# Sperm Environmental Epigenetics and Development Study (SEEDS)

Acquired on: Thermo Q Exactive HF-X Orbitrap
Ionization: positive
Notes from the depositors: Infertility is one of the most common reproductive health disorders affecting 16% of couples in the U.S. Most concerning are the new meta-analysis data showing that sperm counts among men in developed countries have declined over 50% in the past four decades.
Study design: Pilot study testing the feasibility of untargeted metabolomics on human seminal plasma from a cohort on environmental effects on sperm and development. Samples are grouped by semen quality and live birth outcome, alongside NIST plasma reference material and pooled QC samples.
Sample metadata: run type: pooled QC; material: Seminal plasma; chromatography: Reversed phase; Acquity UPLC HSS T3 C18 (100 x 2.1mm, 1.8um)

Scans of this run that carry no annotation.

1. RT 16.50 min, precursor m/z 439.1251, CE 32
Vs [>50%]: [439.1239]
W [<5%]: [184.0741 302.7944 122.1065]

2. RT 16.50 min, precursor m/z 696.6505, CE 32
Vs [>50%]: [184.0735]
S [20-50%]: [185.0766 311.2944]
M [5-20%]: [186.0779 86.0965 124.9999]

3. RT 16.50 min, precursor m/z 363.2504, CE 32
Vs [>50%]: [149.0237 334.9383]
S [20-50%]: [251.1222 57.0698 216.8758 80.9477]

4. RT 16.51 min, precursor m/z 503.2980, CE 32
Vs [>50%]: [503.3037]
M [5-20%]: [459.3066 441.3001 485.3510 197.0416]
W [<5%]: [302.7869 269.1303]

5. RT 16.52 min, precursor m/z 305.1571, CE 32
Vs [>50%]: [305.1587]
S [20-50%]: [220.8839 218.8683 202.8735]
M [5-20%]: [219.8745 290.9630 201.8657 67.9350 203.8789 234.9001 51.9403 242.9066]
W [<5%]: [216.8898 221.8843 230.8682 217.8611 84.9374 232.8847 272.9519 184.8635 276.8515 236.8777 102.9482]

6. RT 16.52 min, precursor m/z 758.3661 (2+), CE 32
Vs [>50%]: [184.0736]
S [20-50%]: [598.8920]
M [5-20%]: [439.9147 596.8936 916.8508 599.8920 612.9045 594.8976 338.2774 453.9309 917.8447 755.8726]
W [<5%]: [337.2715 283.2611 437.9209 435.9240 405.8746 125.0002 291.8075 584.9116]

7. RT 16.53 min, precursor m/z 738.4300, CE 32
Vs [>50%]: [168.9638]
S [20-50%]: [738.4282 184.0726]
M [5-20%]: [86.0964 679.3522 555.3580]

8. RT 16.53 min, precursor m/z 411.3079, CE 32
Vs [>50%]: [411.3083]
M [5-20%]: [333.1747]
W [<5%]: [315.1653 351.1782 80.9480 175.0066 313.2102 176.9854 172.9907 191.0028 160.9904 82.9449 347.1897 205.0111 295.1951 401.8172]

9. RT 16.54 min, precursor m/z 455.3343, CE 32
Vs [>50%]: [455.3341]
W [<5%]: [50.5893 50.5953 113.8437]

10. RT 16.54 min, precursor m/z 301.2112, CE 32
Vs [>50%]: [301.2115]
W [<5%]: [189.0076 141.0915 287.1173 174.9905 212.1376 200.8916 215.9133 218.8689 214.9058 245.0781 217.8934 240.2325 185.0112 184.8867]

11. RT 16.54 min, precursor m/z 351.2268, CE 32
Vs [>50%]: [351.2268]
M [5-20%]: [322.9552 304.9426 202.8741 220.8837 218.8679]
W [<5%]: [274.9818 203.8766 323.9513 219.8738 201.8653 272.9799 234.8991 340.9610 258.8629 305.9449 286.9327 336.9701 230.8686 67.9349 200.8565 216.8884 139.0159 221.8843 84.9376 80.9482]

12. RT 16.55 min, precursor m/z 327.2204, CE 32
Vs [>50%]: [313.2050]
S [20-50%]: [295.1946]
M [5-20%]: [98.9843 327.2253]

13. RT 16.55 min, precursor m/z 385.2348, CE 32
Vs [>50%]: [385.2320]
M [5-20%]: [80.9475 163.0607 287.1277 57.0698 181.0716 81.0701 145.1024]
W [<5%]: [95.0852 273.0281 273.1791 319.1407 131.0847 100.1122 339.1689 69.0700]

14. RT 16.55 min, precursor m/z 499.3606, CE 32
Vs [>50%]: [499.3603]
W [<5%]: [80.9476 350.8139 243.0177]

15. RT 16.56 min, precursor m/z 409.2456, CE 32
Vs [>50%]: [331.1780 313.1670]
S [20-50%]: [349.1877 173.0114 174.9901 189.0053 158.9955]
M [5-20%]: [170.9964 345.1949 177.0052 185.0142 145.0165 187.0284 131.0015 209.0853 116.9854 156.9812 181.0545 195.0693 351.2259 81.0191 143.0005 203.0222 199.0279 80.9484 191.0219 157.0167 332.1786 167.0386 250.1787 155.0377 153.0223 313.2431 213.0448 171.0291]
W [<5%]: [363.2093]

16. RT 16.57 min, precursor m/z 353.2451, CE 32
Vs [>50%]: [80.9481 266.9837 306.9435 175.8684 54.8939]

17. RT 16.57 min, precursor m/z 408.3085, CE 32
Vs [>50%]: [81.0186 250.1778]
S [20-50%]: [94.0265 236.1627 178.1202]
M [5-20%]: [150.0887 164.1041 206.1514 266.1731 192.1359 136.0734 122.0579 113.0086 108.0424 221.1748 248.1624 220.1674]

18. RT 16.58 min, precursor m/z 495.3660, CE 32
Vs [>50%]: [495.3725]
M [5-20%]: [196.9753 417.2299 463.2415 152.9856]
W [<5%]: [168.9811 453.8914 249.0421 136.9537 341.3058 439.2157 291.3130 233.0148 257.1462 80.9476 55.0378 235.0315 187.0042]

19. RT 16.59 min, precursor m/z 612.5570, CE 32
Vs [>50%]: [313.2741 577.5165 339.2893]
S [20-50%]: [95.0851 57.0700 71.0852 81.0700 184.0728 425.3008]
M [5-20%]: [109.1015 83.0859 69.0697 433.7952 85.1012 55.0545 97.1015 302.7852 67.0541 121.1018 264.2671 290.8041 332.9312]

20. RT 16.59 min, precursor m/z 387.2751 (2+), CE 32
Vs [>50%]: [241.0215 254.1450 57.0701 71.0857 433.2453]
S [20-50%]: [95.0856 85.1010 434.2453 242.0203 208.9955 254.6454 81.0700 109.1013 97.1013]
M [5-20%]: [342.2019 489.2780 490.2725 415.2325 83.0858 267.2684 341.3045 387.2806 123.1167 507.2849 67.0543 239.0186 431.2452 432.2468 111.1173 150.9911 69.0701 164.9855 508.2824 416.2357 121.0148 341.1989]

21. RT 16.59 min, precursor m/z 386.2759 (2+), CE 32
Vs [>50%]: [431.2455 239.0213]
S [20-50%]: [57.0702 339.1982 164.9848 95.0856 71.0856 85.1012 357.2089 253.1452 97.1014 81.0698 109.1011]
M [5-20%]: [487.2761 432.2489 146.9733 413.2325 221.0107 337.1837 83.0856 238.0250 341.3034 123.1166 338.1982 252.6473 267.2678 505.2748 111.1169 67.0545 430.2441 191.0012 69.0699 340.2026 335.1698 488.2788 55.0546]

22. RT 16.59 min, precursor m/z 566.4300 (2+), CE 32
Vs [>50%]: [387.2752 254.1446 387.7762 241.0217]
S [20-50%]: [95.0857 433.2444 254.6445 431.2462 386.7785 85.1012 239.0207]
M [5-20%]: [434.2442 81.0700 208.9964 242.0193 97.1015 109.1012 267.2683 341.3046 507.2807 432.2439 489.2697 339.1953 253.1464 386.2762 342.1990 508.2850 123.1164 83.0857 505.2787 415.2332 490.2708 164.9846 340.2036 357.2069 253.6464]

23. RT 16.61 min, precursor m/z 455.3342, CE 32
Vs [>50%]: [455.3301]
M [5-20%]: [188.9451]
W [<5%]: [302.7898 316.7619 351.8167]

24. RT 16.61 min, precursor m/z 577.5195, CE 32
Vs [>50%]: [577.5232]
S [20-50%]: [95.0856 81.0699 83.0856 57.0701 69.0700 109.1013 71.0857]
M [5-20%]: [67.0544 97.1012 85.1013 121.1014 55.0546 135.1170 123.1167 265.2532 239.2370 93.0698 107.0859 111.1168]
W [<5%]: [137.1324 149.1331 79.0543 247.2419 151.1485 165.1649 125.1325 99.0803 97.0650 163.1475]

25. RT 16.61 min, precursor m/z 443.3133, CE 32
Vs [>50%]: [443.3139]
W [<5%]: [341.2356 323.2265]

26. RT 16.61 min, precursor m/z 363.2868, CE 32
Vs [>50%]: [363.2867]
W [<5%]: [189.0057 334.9355 225.0434 140.9836 170.9968 80.9473 185.0113 216.8749 223.0252 265.0743 218.8658 331.1540 174.9914 131.0004 109.9233 311.0990 307.1120 201.0098 78.9698 211.0290 149.0254]

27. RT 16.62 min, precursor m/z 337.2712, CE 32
Vs [>50%]: [337.2724]
S [20-50%]: [218.8677]
M [5-20%]: [220.8835 202.8736 308.9781 290.9639 219.8734 201.8675 322.9217 208.8845]
W [<5%]: [308.9040 203.8792 258.8631 242.9069 234.8990 67.9348 272.9488 80.9481 320.9597 84.9377 230.8700 232.8845 190.8727 216.8866 335.1655 221.8862 326.9808 217.0426 51.9402 81.0707 305.1420 291.9644 248.8773 200.8764 69.0695 112.8789]

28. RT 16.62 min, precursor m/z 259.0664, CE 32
Vs [>50%]: [245.0507 215.0403]
S [20-50%]: [185.0301]
M [5-20%]: [197.0288 218.8659 219.8764 167.0191 227.0486 82.9445 80.9479 201.0251 183.0141]
W [<5%]: [245.1086 185.0636]

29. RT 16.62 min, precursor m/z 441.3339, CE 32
Vs [>50%]: [441.3281]
W [<5%]: [315.1597 341.3091 184.0746 71.0855 80.9479 81.0700 175.0599 57.0700 101.0238 85.1016]

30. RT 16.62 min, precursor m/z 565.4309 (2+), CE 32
Vs [>50%]: [184.0733 80.9483 193.1112]
S [20-50%]: [100.4932]

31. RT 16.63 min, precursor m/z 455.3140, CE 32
Vs [>50%]: [80.9482 69.0698 143.0701 441.9104 423.3093 95.0856 111.0441 68.0018 203.8814]

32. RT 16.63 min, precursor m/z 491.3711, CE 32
Vs [>50%]: [491.3724]
W [<5%]: [80.9485 211.1317 349.2383 122.8339 111.9966 417.1344 146.9723]

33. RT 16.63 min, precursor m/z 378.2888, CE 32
Vs [>50%]: [332.1764 350.1846]
S [20-50%]: [314.1659 349.4057 349.9122 100.0754]
M [5-20%]: [346.1956 347.9228 340.4045 190.0071 358.4203 297.9527 273.7538 343.0243]

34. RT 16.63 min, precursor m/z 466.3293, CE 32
Vs [>50%]: [294.3169 466.3345]
S [20-50%]: [312.3263 448.3194]
M [5-20%]: [80.9481 302.8012 97.1026 99.0426]

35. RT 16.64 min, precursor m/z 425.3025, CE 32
Vs [>50%]: [425.3047]
W [<5%]: [365.1956]

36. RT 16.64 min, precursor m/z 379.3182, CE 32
Vs [>50%]: [315.1620 347.1652 80.9478 333.1722]
S [20-50%]: [202.8676 323.1169 309.8910]

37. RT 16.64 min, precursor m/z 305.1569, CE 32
Vs [>50%]: [305.1577]
S [20-50%]: [220.8839 218.8679 202.8735]
M [5-20%]: [219.8753 290.9622 201.8658 67.9350 203.8799 234.8992 51.9403]
W [<5%]: [221.8844 216.8910 242.9060 230.8663 84.9374 217.8613 184.8645 277.8531 102.9478]

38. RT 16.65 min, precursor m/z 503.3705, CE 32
Vs [>50%]: [299.0625 80.9479]
S [20-50%]: [167.0549 471.2933 459.3005 149.0423 415.0332 155.0046 117.1456 81.0201]

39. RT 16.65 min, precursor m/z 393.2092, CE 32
Vs [>50%]: [393.2057]
M [5-20%]: [155.0097]
W [<5%]: [80.9473 149.0602]

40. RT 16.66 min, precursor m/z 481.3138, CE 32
Vs [>50%]: [182.9518 309.3330 80.9486]
S [20-50%]: [419.8474 467.9025 55.9345]
